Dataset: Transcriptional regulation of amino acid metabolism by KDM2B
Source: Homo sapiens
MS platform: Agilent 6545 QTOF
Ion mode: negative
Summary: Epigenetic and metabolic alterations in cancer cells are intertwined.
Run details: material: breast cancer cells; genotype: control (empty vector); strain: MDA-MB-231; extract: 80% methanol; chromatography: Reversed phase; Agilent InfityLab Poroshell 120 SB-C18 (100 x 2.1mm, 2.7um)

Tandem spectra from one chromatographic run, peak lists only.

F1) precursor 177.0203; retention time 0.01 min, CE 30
peakList = [(78.9574, 3), (100.0077, 10), (101.0037, 100), (131.0139, 7), (133.0296, 14), (141.8674, 5), (146.0259, 28), (175.0040, 19), (177.0192, 10)]

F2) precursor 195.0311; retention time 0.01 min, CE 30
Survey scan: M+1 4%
peakList = [(61.0087, 5), (89.0035, 12), (116.9985, 7), (130.9910, 7), (158.8450, 3), (160.8404, 100), (190.9991, 4), (193.0154, 4)]

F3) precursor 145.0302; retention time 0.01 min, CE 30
peakList = [(53.1592, 4), (59.7170, 4), (72.1479, 7), (87.0245, 18), (98.4997, 4), (101.0036, 17), (145.0302, 100)]

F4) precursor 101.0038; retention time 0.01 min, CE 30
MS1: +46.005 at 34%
peakList = [(57.0333, 7), (72.6386, 8), (101.0036, 100)]

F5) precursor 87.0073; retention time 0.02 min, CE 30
peakList = [(51.9693, 26), (72.9018, 37), (75.0636, 25), (87.0075, 100)]

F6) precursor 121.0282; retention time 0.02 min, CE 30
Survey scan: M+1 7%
peakList = [(50.1899, 3), (66.8371, 3), (71.3850, 5), (121.0282, 100)]

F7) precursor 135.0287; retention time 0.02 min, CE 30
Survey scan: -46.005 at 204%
peakList = [(50.7973, 61), (59.4279, 72), (71.8264, 68), (81.3266, 66), (82.6105, 74), (105.7846, 76), (135.0296, 100)]

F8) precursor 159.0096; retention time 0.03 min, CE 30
peakList = [(97.0645, 2), (100.0070, 6), (101.0037, 16), (115.0203, 2), (130.9828, 6), (159.0103, 100)]

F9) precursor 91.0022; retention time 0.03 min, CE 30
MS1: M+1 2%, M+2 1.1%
peakList = [(54.3152, 59), (63.5978, 54), (71.8298, 100), (72.9917, 98), (74.7414, 57)]

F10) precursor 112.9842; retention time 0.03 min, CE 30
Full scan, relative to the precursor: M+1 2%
peakList = [(68.9943, 100), (112.9836, 5)]

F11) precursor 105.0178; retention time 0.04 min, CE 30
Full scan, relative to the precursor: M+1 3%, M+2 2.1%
peakList = [(59.0125, 14), (72.9917, 51), (75.0075, 11), (105.0180, 100)]

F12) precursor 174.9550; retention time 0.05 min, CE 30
peakList = [(72.9917, 11), (100.0070, 16), (101.0038, 30), (118.9649, 9), (130.9425, 8), (145.0283, 14), (146.0259, 20), (146.9595, 100)]

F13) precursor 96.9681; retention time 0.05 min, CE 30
peakList = [(78.9575, 100), (79.9557, 9)]

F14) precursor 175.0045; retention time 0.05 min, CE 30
peakList = [(72.9918, 15), (75.0072, 7), (100.0070, 24), (101.0038, 36), (118.9648, 10), (130.0181, 3), (130.9430, 11), (145.0285, 16), (146.0260, 32), (146.9595, 100)]

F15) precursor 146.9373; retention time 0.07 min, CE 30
peakList = [(57.1963, 69), (71.1977, 100), (72.1584, 60), (102.9473, 84), (117.4460, 72)]

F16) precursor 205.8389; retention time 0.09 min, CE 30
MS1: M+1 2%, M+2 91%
peakList = [(75.0075, 5), (101.0036, 7), (125.8720, 73), (131.0138, 6), (157.8622, 100), (159.0066, 5), (160.8404, 37), (161.8493, 51), (162.9821, 8), (176.0363, 5), (176.9704, 5), (205.8371, 3)]

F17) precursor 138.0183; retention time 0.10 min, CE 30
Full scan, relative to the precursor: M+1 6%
peakList = [(52.8824, 9), (53.4820, 10), (65.1721, 8), (71.2639, 15), (77.4191, 9), (87.3550, 8), (88.5030, 8), (108.0207, 17), (138.0191, 100)]

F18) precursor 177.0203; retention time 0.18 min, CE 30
peakList = [(92.9939, 3), (100.0079, 11), (101.0037, 100), (113.0008, 3), (131.0141, 6), (133.0296, 17), (134.0247, 4), (141.8674, 8), (146.0260, 33), (175.0043, 19), (177.0193, 10)]

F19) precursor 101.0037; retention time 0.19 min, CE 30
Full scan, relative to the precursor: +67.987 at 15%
peakList = [(60.9974, 8), (61.9339, 8), (64.9704, 7), (101.0036, 100)]

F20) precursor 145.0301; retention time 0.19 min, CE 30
peakList = [(53.9007, 6), (57.9993, 6), (87.0245, 18), (101.0036, 15), (121.0749, 7), (145.0301, 100)]

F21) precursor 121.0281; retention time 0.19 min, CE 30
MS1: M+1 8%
peakList = [(55.6334, 3), (56.4580, 3), (57.0300, 3), (63.7863, 3), (69.2008, 3), (71.3478, 5), (77.2887, 3), (121.0282, 100)]

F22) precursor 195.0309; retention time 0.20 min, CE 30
peakList = [(89.0034, 3), (130.9913, 5), (160.8404, 100)]

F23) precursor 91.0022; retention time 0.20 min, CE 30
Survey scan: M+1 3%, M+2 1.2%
peakList = [(51.0791, 53), (71.8298, 100), (77.2816, 50)]

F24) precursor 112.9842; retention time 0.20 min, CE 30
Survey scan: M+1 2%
peakList = [(68.9943, 100), (112.9837, 4)]

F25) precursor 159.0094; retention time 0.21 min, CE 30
peakList = [(72.9012, 1), (97.0645, 1), (100.0072, 5), (101.0037, 16), (102.9869, 1), (115.0191, 2), (116.0023, 1), (130.9827, 6), (141.8690, 1), (159.0103, 100)]

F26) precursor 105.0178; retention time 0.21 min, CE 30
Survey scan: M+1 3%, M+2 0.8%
peakList = [(59.0126, 16), (72.9917, 52), (75.0075, 13), (105.0179, 100)]

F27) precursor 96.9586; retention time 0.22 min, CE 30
peakList = [(78.9575, 36), (79.9557, 4), (96.9584, 100)]

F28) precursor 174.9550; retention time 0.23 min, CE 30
peakList = [(72.9918, 22), (75.0071, 8), (100.0069, 24), (101.0038, 44), (117.0342, 4), (118.9645, 8), (130.0181, 3), (130.9428, 14), (145.0286, 19), (146.0261, 36), (146.9595, 100)]

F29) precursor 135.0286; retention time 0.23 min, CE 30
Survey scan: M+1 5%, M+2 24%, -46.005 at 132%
peakList = [(75.0075, 100), (107.0350, 48), (135.0281, 66)]

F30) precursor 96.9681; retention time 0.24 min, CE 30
peakList = [(78.9574, 100), (79.9558, 10)]

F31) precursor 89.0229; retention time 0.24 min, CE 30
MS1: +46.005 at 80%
peakList = [(60.9916, 20), (70.9057, 23), (72.9917, 8), (89.0225, 100)]

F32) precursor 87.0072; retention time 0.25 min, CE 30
peakList = [(55.8470, 22), (59.7617, 22), (69.9671, 20), (76.2577, 21), (84.4106, 22), (87.0075, 100)]

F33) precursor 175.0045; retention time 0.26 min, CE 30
peakList = [(72.9917, 17), (75.0075, 5), (100.0079, 22), (101.0037, 39), (118.9647, 8), (130.0181, 4), (130.9429, 8), (145.0287, 16), (146.0259, 32), (146.9594, 100)]

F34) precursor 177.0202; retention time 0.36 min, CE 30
peakList = [(92.9939, 3), (100.0077, 14), (101.0035, 100), (113.0008, 4), (131.0148, 7), (133.0293, 16), (141.8674, 6), (146.0258, 33), (175.0038, 19), (177.0196, 10)]

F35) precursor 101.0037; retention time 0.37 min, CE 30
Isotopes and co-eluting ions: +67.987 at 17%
peakList = [(56.5845, 6), (71.2268, 17), (101.0036, 100)]

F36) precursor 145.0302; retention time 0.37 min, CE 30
peakList = [(87.0245, 17), (101.0036, 18), (118.0544, 6), (145.0301, 100)]

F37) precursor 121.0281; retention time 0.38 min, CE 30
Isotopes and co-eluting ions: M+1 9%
peakList = [(60.6362, 3), (72.4809, 4), (72.8322, 3), (81.0726, 3), (99.1558, 3), (121.0282, 100)]

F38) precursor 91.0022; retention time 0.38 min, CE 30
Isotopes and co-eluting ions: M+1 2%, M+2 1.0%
peakList = [(63.9795, 69), (71.3444, 92), (72.9917, 100), (79.1334, 63)]

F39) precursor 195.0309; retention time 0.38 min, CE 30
peakList = [(89.0033, 3), (130.9911, 5), (160.8405, 100)]

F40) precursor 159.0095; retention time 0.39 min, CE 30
peakList = [(86.9929, 2), (97.0645, 1), (100.0071, 5), (101.0038, 20), (114.9875, 2), (119.0288, 1), (130.9826, 7), (159.0103, 100)]

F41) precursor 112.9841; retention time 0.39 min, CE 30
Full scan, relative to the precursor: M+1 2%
peakList = [(68.9943, 100), (112.9839, 5)]

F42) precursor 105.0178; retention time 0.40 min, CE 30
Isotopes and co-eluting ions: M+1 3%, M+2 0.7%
peakList = [(59.0126, 15), (72.9917, 52), (75.0075, 15), (81.9071, 2), (105.0179, 100)]

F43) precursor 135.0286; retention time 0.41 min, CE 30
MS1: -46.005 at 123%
peakList = [(75.0075, 100), (87.0075, 53), (135.0281, 69)]

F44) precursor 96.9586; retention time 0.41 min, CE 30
peakList = [(71.4004, 2), (78.9575, 39), (79.9557, 3), (96.9584, 100)]

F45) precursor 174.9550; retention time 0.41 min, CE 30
peakList = [(72.9918, 18), (75.0074, 7), (100.0070, 20), (101.0037, 34), (118.9649, 8), (130.9433, 7), (145.0287, 15), (146.0260, 27), (146.9595, 100)]

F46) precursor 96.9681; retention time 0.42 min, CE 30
peakList = [(78.9575, 100), (79.9557, 10)]

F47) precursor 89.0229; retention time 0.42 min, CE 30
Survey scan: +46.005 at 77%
peakList = [(59.0125, 11), (60.9916, 24), (72.9917, 19), (80.0025, 9), (89.0232, 100)]

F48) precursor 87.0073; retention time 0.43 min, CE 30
peakList = [(61.9159, 23), (70.9023, 56), (73.0088, 29), (87.0075, 100)]

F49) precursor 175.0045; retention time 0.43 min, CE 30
peakList = [(72.9917, 16), (75.0071, 6), (100.0070, 19), (101.0038, 37), (117.0354, 4), (118.9649, 7), (130.9426, 9), (145.0289, 15), (146.0259, 31), (146.9595, 100)]

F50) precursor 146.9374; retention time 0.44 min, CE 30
peakList = [(71.1949, 99), (76.5897, 46), (81.5811, 49), (86.1585, 50), (101.0036, 100), (102.9473, 65), (124.5945, 59)]

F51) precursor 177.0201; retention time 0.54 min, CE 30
peakList = [(92.9939, 3), (100.0078, 11), (101.0037, 100), (131.0138, 5), (133.0296, 19), (141.8675, 7), (146.0259, 31), (175.0040, 15), (177.0195, 8)]

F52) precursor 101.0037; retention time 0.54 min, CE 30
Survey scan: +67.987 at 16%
peakList = [(65.8652, 8), (71.2268, 18), (71.9188, 8), (76.5529, 8), (96.6684, 8), (96.9186, 9), (101.0035, 100)]

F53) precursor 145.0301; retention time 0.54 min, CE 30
peakList = [(87.0245, 22), (97.8805, 5), (101.0036, 15), (107.9749, 6), (145.0303, 100)]

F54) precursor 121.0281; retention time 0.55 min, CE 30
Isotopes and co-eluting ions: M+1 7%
peakList = [(55.0090, 3), (59.9281, 3), (66.9456, 3), (121.0282, 100)]

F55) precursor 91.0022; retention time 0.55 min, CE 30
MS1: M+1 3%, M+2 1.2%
peakList = [(52.9039, 100)]

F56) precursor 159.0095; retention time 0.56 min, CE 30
peakList = [(97.0645, 1), (100.0069, 6), (101.0038, 17), (102.9869, 2), (114.9875, 2), (127.8684, 1), (130.9822, 5), (152.9529, 1), (159.0103, 100)]

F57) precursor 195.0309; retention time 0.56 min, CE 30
peakList = [(89.0035, 3), (130.9912, 5), (160.8405, 100)]

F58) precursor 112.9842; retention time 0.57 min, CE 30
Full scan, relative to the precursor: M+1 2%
peakList = [(68.9943, 100), (112.9836, 4)]

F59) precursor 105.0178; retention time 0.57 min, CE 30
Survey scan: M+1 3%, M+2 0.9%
peakList = [(51.9328, 2), (59.0126, 15), (72.9917, 50), (75.0075, 13), (105.0179, 100)]

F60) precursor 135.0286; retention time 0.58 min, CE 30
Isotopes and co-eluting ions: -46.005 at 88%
peakList = [(54.9336, 35), (75.0069, 100), (135.0281, 85)]

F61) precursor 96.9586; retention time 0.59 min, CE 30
peakList = [(71.2861, 2), (78.9575, 39), (79.9557, 4), (96.9584, 100)]

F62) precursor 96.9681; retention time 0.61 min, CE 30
peakList = [(78.9575, 100), (79.9557, 11)]

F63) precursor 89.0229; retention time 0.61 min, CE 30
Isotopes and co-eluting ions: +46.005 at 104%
peakList = [(59.0125, 20), (60.9916, 29), (72.9917, 21), (89.0226, 100)]

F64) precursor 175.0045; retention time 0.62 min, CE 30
peakList = [(72.9917, 12), (75.0073, 6), (100.0070, 18), (101.0037, 31), (117.0354, 3), (118.9650, 7), (130.9428, 8), (145.0286, 13), (146.0260, 29), (146.9594, 100)]

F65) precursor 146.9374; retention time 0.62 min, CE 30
peakList = [(70.0822, 46), (101.0036, 56), (102.9473, 100), (143.8480, 55)]

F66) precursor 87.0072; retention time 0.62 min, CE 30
peakList = [(66.1307, 20), (70.7971, 23), (80.8694, 21), (87.0075, 100)]

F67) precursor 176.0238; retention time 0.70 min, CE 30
peakList = [(72.9918, 9), (75.0075, 5), (100.0071, 28), (101.0038, 100), (113.0008, 3), (118.9648, 5), (131.0140, 8), (132.0339, 5), (133.0297, 17), (145.0285, 11), (146.0261, 71), (146.9595, 43), (147.9631, 4), (174.0092, 5)]

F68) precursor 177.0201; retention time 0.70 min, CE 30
peakList = [(92.9939, 3), (100.0078, 12), (101.0036, 100), (131.0148, 6), (133.0295, 17), (141.8673, 8), (146.0259, 32), (175.0040, 20), (177.0195, 9)]

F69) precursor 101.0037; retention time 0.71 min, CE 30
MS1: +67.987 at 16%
peakList = [(72.1427, 7), (101.0037, 100)]

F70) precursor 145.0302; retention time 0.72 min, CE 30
peakList = [(68.8955, 5), (87.0245, 17), (101.0038, 27), (140.8900, 6), (145.0302, 100)]

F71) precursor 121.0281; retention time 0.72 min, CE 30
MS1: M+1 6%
peakList = [(75.5770, 3), (76.5091, 3), (121.0282, 100)]

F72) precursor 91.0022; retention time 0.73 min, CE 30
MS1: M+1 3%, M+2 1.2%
peakList = [(58.2933, 88), (72.1758, 88), (72.4763, 100), (78.5029, 82), (86.4612, 82)]

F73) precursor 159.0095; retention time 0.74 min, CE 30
peakList = [(53.9146, 1), (57.0333, 1), (62.9163, 1), (75.0075, 1), (82.0719, 1), (97.0645, 1), (100.0076, 5), (101.0036, 18), (102.9869, 2), (114.9875, 2), (116.0023, 1), (118.8541, 1), (130.9827, 6), (159.0103, 100)]

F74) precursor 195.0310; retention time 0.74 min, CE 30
peakList = [(89.0034, 4), (130.9912, 5), (160.8404, 100)]

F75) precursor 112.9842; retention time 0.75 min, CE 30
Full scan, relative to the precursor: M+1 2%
peakList = [(68.9943, 100), (112.9838, 6)]

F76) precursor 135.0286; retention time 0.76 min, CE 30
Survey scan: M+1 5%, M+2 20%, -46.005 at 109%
peakList = [(54.3501, 40), (59.5825, 37), (63.4633, 41), (71.3358, 94), (75.0075, 100), (135.0281, 80)]

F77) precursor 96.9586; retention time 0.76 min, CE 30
peakList = [(78.9575, 36), (79.9557, 5), (96.9584, 100)]

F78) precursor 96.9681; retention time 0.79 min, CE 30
peakList = [(78.9575, 100), (79.9558, 12)]

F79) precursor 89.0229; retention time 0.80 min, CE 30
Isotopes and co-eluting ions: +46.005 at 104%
peakList = [(52.9850, 9), (60.9916, 27), (71.0259, 8), (89.0226, 100)]

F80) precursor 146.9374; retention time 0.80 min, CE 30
peakList = [(90.7703, 56), (101.0036, 91), (102.9473, 100), (126.2841, 46)]

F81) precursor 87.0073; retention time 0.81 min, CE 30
peakList = [(60.9843, 25), (61.7688, 22), (72.9048, 28), (87.0075, 100)]

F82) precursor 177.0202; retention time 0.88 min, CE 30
peakList = [(78.9574, 4), (100.0075, 12), (101.0036, 100), (113.0008, 4), (131.0150, 9), (133.0292, 20), (141.8669, 7), (146.0257, 32), (175.0037, 19), (177.0198, 9)]

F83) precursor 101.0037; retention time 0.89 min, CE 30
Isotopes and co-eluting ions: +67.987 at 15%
peakList = [(55.1723, 6), (57.5777, 6), (72.1444, 9), (82.1326, 7), (91.2926, 7), (101.0036, 100)]

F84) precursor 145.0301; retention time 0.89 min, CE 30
peakList = [(50.7239, 5), (51.1789, 6), (54.7072, 5), (59.6965, 6), (71.2239, 9), (87.0245, 22), (88.6604, 5), (101.0036, 23), (103.6603, 5), (138.2409, 5), (145.0303, 100)]

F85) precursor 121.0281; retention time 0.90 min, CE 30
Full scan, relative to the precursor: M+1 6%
peakList = [(68.8640, 3), (78.6926, 3), (92.8860, 3), (93.0552, 3), (121.0282, 100)]

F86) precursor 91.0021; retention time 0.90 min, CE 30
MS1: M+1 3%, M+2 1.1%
peakList = [(55.2392, 89), (61.6442, 84), (72.9013, 100), (78.8763, 85)]

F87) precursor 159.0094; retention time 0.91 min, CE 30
peakList = [(57.0333, 1), (100.0070, 6), (101.0037, 16), (114.9875, 2), (130.9827, 6), (141.8674, 1), (146.9661, 1), (159.0103, 100)]

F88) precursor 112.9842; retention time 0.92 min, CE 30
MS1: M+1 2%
peakList = [(68.9943, 100), (112.9835, 6)]

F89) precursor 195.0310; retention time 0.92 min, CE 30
peakList = [(61.0087, 5), (75.0069, 4), (89.0035, 10), (116.9994, 4), (130.9912, 17), (160.8404, 100), (190.9991, 3), (193.0154, 4), (195.0328, 3)]

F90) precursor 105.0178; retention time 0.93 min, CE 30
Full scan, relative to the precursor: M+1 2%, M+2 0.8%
peakList = [(59.0126, 13), (72.9917, 60), (75.0074, 12), (96.9702, 2), (105.0179, 100)]

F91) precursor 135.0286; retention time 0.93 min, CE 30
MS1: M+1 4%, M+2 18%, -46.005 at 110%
peakList = [(75.0075, 100), (87.0075, 43), (135.0281, 63)]
